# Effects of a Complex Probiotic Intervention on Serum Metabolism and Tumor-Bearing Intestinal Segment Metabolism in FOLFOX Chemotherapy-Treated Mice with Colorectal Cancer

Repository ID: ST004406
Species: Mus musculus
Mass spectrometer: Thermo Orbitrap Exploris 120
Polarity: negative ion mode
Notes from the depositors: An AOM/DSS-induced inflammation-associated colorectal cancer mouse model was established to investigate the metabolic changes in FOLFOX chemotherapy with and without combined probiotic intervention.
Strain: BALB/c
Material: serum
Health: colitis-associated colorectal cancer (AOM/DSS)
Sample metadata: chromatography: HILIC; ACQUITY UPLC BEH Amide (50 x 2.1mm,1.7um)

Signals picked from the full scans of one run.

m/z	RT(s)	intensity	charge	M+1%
97.029	175	2.5e5	-	-
433.973	175	2.3e5	-	-
215.044	175	2.1e5	-	-
543.014	175	2.0e5	-	-
417.999	175	2.0e5	-	-
283.067	175	1.8e5	-	-
202.071	175	1.7e5	-	-
205.052	175	1.7e5	-	-
255.071	175	1.7e5	-	-
309.064	175	1.7e5	-	-
185.056	175	1.6e5	-	-
364.090	175	1.6e5	-	-
122.975	175	1.4e5	-	-
428.991	175	1.4e5	-	-
321.066	175	1.3e5	-	-
299.185	175	1.3e5	-	-
210.016	175	1.2e5	-	-
288.973	175	1.2e5	-	-
464.106	175	1.1e5	-	-
435.295	175	9.7e4	-	-
325.097	175	8.2e4	-	-
80.965	175	7.1e4	-	-
267.072	175	7.0e4	-	-
486.997	175	6.1e4	-	-
236.970	175	5.8e4	-	-
165.040	175	4.6e4	-	-
128.035	176	1.2e6	-	-
359.118	176	1.1e6	-	-
546.170	176	9.6e5	-	-
695.174	176	8.4e5	-	-
326.108	176	6.6e5	-	-
139.026	176	6.2e5	-	-
206.010	176	4.8e5	-	-
83.013	176	4.6e5	-	-
172.061	176	3.1e5	-	-
116.035	176	2.6e5	-	-
226.082	176	2.6e5	-	-
116.928	176	2.3e5	-	-
115.040	176	2.2e5	-	-
268.066	176	2.1e5	-	-
299.005	176	1.9e5	-	-
363.998	176	1.8e5	-	-
88.004	176	1.8e5	-	-
267.082	176	1.7e5	-	-
221.983	176	1.7e5	-	-
329.027	176	1.6e5	-	-
514.100	176	1.2e5	-	-
99.045	176	1.2e5	-	-
190.071	176	1.2e5	-	-
245.059	176	1.1e5	-	-
357.108	176	9.8e4	-	-
199.010	176	7.0e4	-	-
321.079	176	6.7e4	-	-
81.034	176	6.3e4	-	-
112.015	176	5.9e4	-	-
306.032	176	5.9e4	-	-
374.991	176	5.6e4	-	-
221.066	176	4.8e5	-	-
105.019	176	3.6e5	-	-
326.144	176	3.3e5	-	-
119.976	176	2.2e5	-	-
202.025	176	1.3e5	-	-
304.150	176	1.1e5	-	-
158.045	176	8.6e4	-	-
461.976	176	7.4e4	-	-
163.024	176	6.7e4	-	-
293.068	176	5.6e4	-	-
171.040	176	4.6e4	-	-
208.984	177	5.9e5	-	-
302.072	177	1.3e5	-	-
314.064	177	7.9e4	-	-
425.122	177	7.7e4	-	-
90.009	177	4.7e4	-	-
298.245	177	3.3e4	-	-
213.012	178	1.2e6	-	-
210.038	178	4.1e5	-	-
286.024	178	2.6e5	-	-
102.056	178	2.2e5	-	-
325.087	178	2.0e5	-	-
132.867	178	1.8e5	-	-
203.022	178	1.7e5	-	-
261.028	178	1.6e5	-	-
452.081	178	1.6e5	-	-
229.007	178	1.2e5	-	-
134.865	178	1.2e5	-	-
157.025	178	1.1e5	-	-
398.122	178	1.1e5	-	-
333.056	178	9.8e4	-	-
402.088	178	6.2e4	-	-
294.178	178	5.7e4	-	-
350.088	178	4.9e4	-	-
199.170	178	4.4e4	-	-
341.083	178	1.0e6	1	10
274.060	178	4.1e5	-	-
245.113	178	3.3e5	-	-
323.134	178	2.6e5	-	-
258.082	178	1.7e5	-	-
155.001	178	1.6e5	-	-
204.087	178	1.1e5	-	-
365.088	178	9.8e4	-	-
224.958	178	7.3e4	-	-
356.062	178	6.2e4	-	-
643.087	178	3.8e4	-	-
118.992	178	3.1e4	-	-
260.022	179	1.3e5	-	-
160.061	179	4.8e4	-	-
117.055	179	2.9e4	-	-
736.914	180	6.6e5	2	63
328.106	180	6.3e5	-	-
766.925	180	6.3e5	2	81
735.907	180	3.4e5	-	-
162.939	180	2.3e5	-	-
378.240	180	1.5e5	-	-
129.055	180	4.1e4	-	-
246.980	180	3.5e4	-	-
180.066	180	8.1e5	1	19
255.071	180	4.4e5	-	-
769.948	180	2.8e5	2	70
739.938	180	2.4e5	-	-
768.940	180	1.7e5	-	-
738.930	180	1.4e5	-	-
205.003	180	1.1e5	-	-
154.036	180	1.0e5	-	-
253.092	181	1.9e6	1	12
528.277	181	1.1e6	-	-
278.087	181	6.7e5	-	-
370.170	181	6.2e5	-	-
217.022	181	4.8e5	-	-
177.040	181	3.2e5	-	-
278.043	181	3.1e5	-	-
188.082	181	2.4e5	-	-
189.066	181	2.3e5	-	-
223.081	181	2.3e5	-	-
200.032	181	1.8e5	-	-
147.946	181	1.7e5	-	-
99.008	181	1.3e5	-	-
285.121	181	1.0e5	-	-
159.029	181	9.9e4	-	-
563.945	181	8.9e4	-	-
230.043	181	8.5e4	-	-
137.024	181	8.0e4	-	-
449.937	181	7.0e4	-	-
367.991	181	6.2e4	-	-
410.001	182	1.2e6	1	14
244.058	182	9.2e5	1	7
313.113	182	7.3e5	-	-
71.014	182	7.2e5	-	-
605.955	182	5.1e5	-	-
303.077	182	3.8e5	-	-
198.074	182	3.6e5	-	-
218.021	182	2.4e5	-	-
337.053	182	2.2e5	-	-
238.092	182	1.8e5	-	-
550.875	182	1.5e5	-	-
465.968	182	1.2e5	-	-
299.001	182	1.2e5	-	-
221.154	182	1.1e5	-	-
277.032	182	9.3e4	-	-
235.120	182	9.1e4	-	-
283.255	182	8.6e4	-	-
199.001	182	8.6e4	-	-
171.027	182	8.6e4	-	-
842.751	182	7.9e4	-	-
592.830	182	7.5e4	-	-
149.944	182	7.0e4	-	-
237.061	182	6.3e4	-	-
1022.669	182	6.3e4	-	-
413.975	182	6.2e4	-	-
207.050	182	5.9e4	-	-
103.956	182	5.5e4	-	-
248.994	182	5.2e4	-	-
110.024	182	4.5e4	-	-
509.862	182	3.6e4	-	-
506.887	182	1.8e6	1	12
407.985	182	1.7e6	-	-
505.962	182	1.7e6	-	-
686.808	182	1.6e6	1	19
310.933	182	1.5e6	1	8
187.001	182	1.4e6	1	6
588.832	182	1.2e6	1	9
507.978	182	1.0e6	1	16
744.850	182	9.2e5	1	23
784.785	182	9.1e5	1	28
603.939	182	9.0e5	-	-
246.020	182	8.3e5	1	9
604.863	182	6.0e5	1	14
490.855	182	5.7e5	1	13
114.980	182	5.7e5	-	-
142.975	182	5.5e5	-	-
310.009	182	5.4e5	-	-
434.946	182	5.1e5	-	-
882.762	182	4.7e5	1	31
336.970	182	4.4e5	-	-
159.965	182	4.1e5	-	-
312.024	182	4.1e5	-	-
454.917	182	4.0e5	-	-
409.984	182	3.6e5	-	-
532.923	182	3.6e5	-	-
842.826	182	3.4e5	1	32
158.969	182	3.1e5	-	-
228.063	182	2.9e5	-	-
552.896	182	2.8e5	-	-
412.955	182	2.6e5	-	-
650.847	182	2.5e5	-	-
980.737	182	2.4e5	-	-
982.731	182	2.4e5	-	-
607.956	182	2.3e5	-	-
226.048	182	2.2e5	-	-
128.071	182	2.2e5	-	-
137.996	182	2.2e5	-	-
436.905	182	2.2e5	-	-
353.208	182	2.1e5	1	27
238.993	182	2.0e5	-	-
510.932	182	2.0e5	-	-
314.979	182	1.9e5	-	-
356.939	182	1.9e5	-	-
839.827	182	1.6e5	-	-
534.882	182	1.6e5	-	-
630.900	182	1.6e5	-	-
338.928	182	1.6e5	-	-
984.717	182	1.6e5	-	-
690.807	182	1.5e5	-	-
391.151	182	1.5e5	-	-
480.931	182	1.5e5	-	-
452.900	182	1.5e5	-	-
1080.703	182	1.4e5	-	-
441.973	182	1.3e5	-	-
742.774	182	1.3e5	-	-
453.894	182	1.3e5	1	44
172.985	182	1.3e5	-	-
436.945	182	1.3e5	-	-
382.954	182	1.2e5	-	-
510.884	182	1.2e5	-	-
377.209	182	1.1e5	-	-
608.909	182	1.1e5	-	-
379.224	182	1.1e5	-	-
539.950	182	1.1e5	-	-
494.955	182	1.0e5	-	-
840.752	182	1.0e5	-	-
644.798	182	1.0e5	-	-
551.873	182	1.0e5	-	-
886.733	182	1.0e5	-	-
396.979	182	9.3e4	-	-
171.006	182	9.3e4	-	-
262.047	182	9.2e4	-	-
736.793	182	8.4e4	-	-
490.913	182	8.3e4	-	-
824.722	182	8.2e4	-	-
97.977	182	8.1e4	-	-
209.066	182	7.9e4	-	-
210.962	182	7.8e4	-	-
552.873	182	7.8e4	-	-
160.992	182	7.8e4	-	-
243.074	182	7.6e4	-	-
355.918	182	7.5e4	-	-
132.946	182	6.9e4	-	-
512.930	182	6.5e4	-	-
171.102	182	5.6e4	-	-
768.811	182	5.6e4	-	-
76.312	182	5.2e4	-	-
201.016	182	5.2e4	-	-
756.762	182	5.2e4	-	-
148.040	182	4.7e4	-	-
146.024	182	3.9e4	-	-
267.074	183	1.3e6	-	-
392.879	183	8.5e5	1	9
242.043	183	7.4e5	-	-
294.902	183	6.0e5	-	-
215.007	183	4.4e5	-	-
119.016	183	3.9e5	-	-
684.884	183	3.2e5	2	84
714.894	183	3.1e5	2	90
196.058	183	2.8e5	-	-
301.062	183	2.7e5	-	-
463.952	183	2.4e5	-	-
648.849	183	2.2e5	1	32
249.025	183	2.1e5	-	-
741.851	183	1.9e5	-	-
561.929	183	1.8e5	-	-
212.956	183	1.8e5	-	-
217.011	183	1.7e5	-	-
296.900	183	1.4e5	-	-
368.155	183	1.3e5	-	-
198.017	183	1.3e5	-	-
365.975	183	1.2e5	-	-
643.874	183	1.2e5	-	-
381.240	183	1.0e5	-	-
447.921	183	8.9e4	-	-
670.834	183	8.4e4	-	-
170.022	183	7.8e4	-	-
154.061	183	7.5e4	-	-
197.092	183	7.0e4	-	-
145.098	183	6.7e4	-	-
223.027	183	6.2e4	-	-
202.938	183	6.0e4	-	-
826.715	183	5.8e4	-	-
235.083	183	5.5e4	-	-
299.098	183	5.0e4	-	-
196.993	183	4.4e4	-	-
144.066	183	3.9e4	-	-
294.118	184	1.2e6	1	9
221.030	184	4.4e5	-	-
260.077	184	2.2e5	-	-
179.038	184	2.0e5	-	-
352.212	184	1.3e5	-	-
262.092	184	1.3e5	-	-
292.102	184	9.7e4	-	-
545.897	184	7.6e4	-	-
349.944	184	7.0e4	-	-
214.012	184	4.9e4	-	-
689.782	184	4.3e4	-	-
283.067	184	2.3e5	-	-
161.036	184	5.4e4	-	-
135.029	185	9.4e4	-	-
252.892	185	8.6e4	-	-
154.036	185	7.0e4	-	-
726.744	185	6.7e4	-	-
450.843	185	5.8e4	-	-
160.061	185	5.2e4	-	-
115.003	185	4.5e4	-	-
94.980	185	4.0e4	-	-
236.970	185	3.2e4	-	-
129.055	185	3.1e4	-	-
155.021	185	2.7e4	-	-
129.030	185	2.3e4	-	-
242.176	185	2.1e4	-	-
116.035	186	3.4e5	1	9
187.072	186	2.8e5	-	-
123.902	186	1.6e5	-	-
350.868	186	1.6e5	-	-
448.845	186	1.3e5	-	-
345.227	186	1.2e5	-	-
334.837	186	1.2e5	-	-
546.822	186	8.9e4	-	-
432.814	186	6.8e4	-	-
125.900	186	6.6e4	-	-
530.791	186	6.5e4	-	-
628.768	186	6.3e4	-	-
139.051	186	5.9e4	-	-
132.867	186	5.1e4	-	-
165.019	186	4.9e4	-	-
117.954	186	4.8e4	-	-
174.992	186	4.4e4	-	-
352.866	186	4.3e4	-	-
307.263	186	3.2e4	-	-
590.809	186	3.0e4	-	-
394.858	186	2.7e4	-	-
492.834	186	2.6e4	-	-
390.293	186	2.1e4	-	-
220.178	186	2.1e4	-	-
236.860	187	1.6e5	-	-
296.098	187	9.8e4	-	-
103.003	187	6.5e4	-	-
572.858	187	6.1e4	-	-
380.256	187	5.7e4	-	-
591.807	187	5.1e4	-	-
162.982	187	4.2e4	-	-
133.014	187	3.8e4	-	-
336.835	187	3.6e4	-	-
688.786	187	3.3e4	-	-
238.858	187	3.3e4	-	-
161.944	187	3.1e4	-	-
185.056	187	2.9e4	-	-
434.811	187	2.7e4	-	-
451.820	187	2.6e4	-	-
379.244	187	2.5e4	-	-
690.788	187	2.4e4	-	-
270.251	187	2.3e4	-	-
158.045	187	6.6e4	-	-
474.882	187	6.0e4	-	-
216.987	187	5.5e4	-	-
164.937	187	4.5e4	-	-
530.848	187	3.8e4	-	-
628.824	187	2.9e4	-	-
612.794	187	2.9e4	-	-
514.817	187	2.3e4	-	-
549.797	187	2.1e4	-	-
162.939	188	5.3e5	-	-
493.830	188	4.0e4	-	-
395.853	188	3.7e4	-	-
217.029	188	3.0e4	-	-
353.843	188	2.7e4	-	-
416.840	188	2.4e4	-	-
710.771	188	2.2e4	-	-
196.072	189	3.2e5	-	-
376.905	189	7.0e4	-	-
334.895	189	4.7e4	-	-
432.871	189	4.6e4	-	-
278.928	189	4.6e4	-	-
495.267	189	3.8e4	-	-
575.833	189	3.2e4	-	-
236.918	189	2.7e4	-	-
173.944	189	2.7e4	-	-
643.088	189	2.6e4	-	-
252.062	189	2.6e4	-	-
318.863	189	2.6e4	-	-
477.857	189	2.4e4	-	-
242.051	190	3.0e5	1	7
325.088	190	3.2e4	-	-
163.061	190	3.0e4	-	-
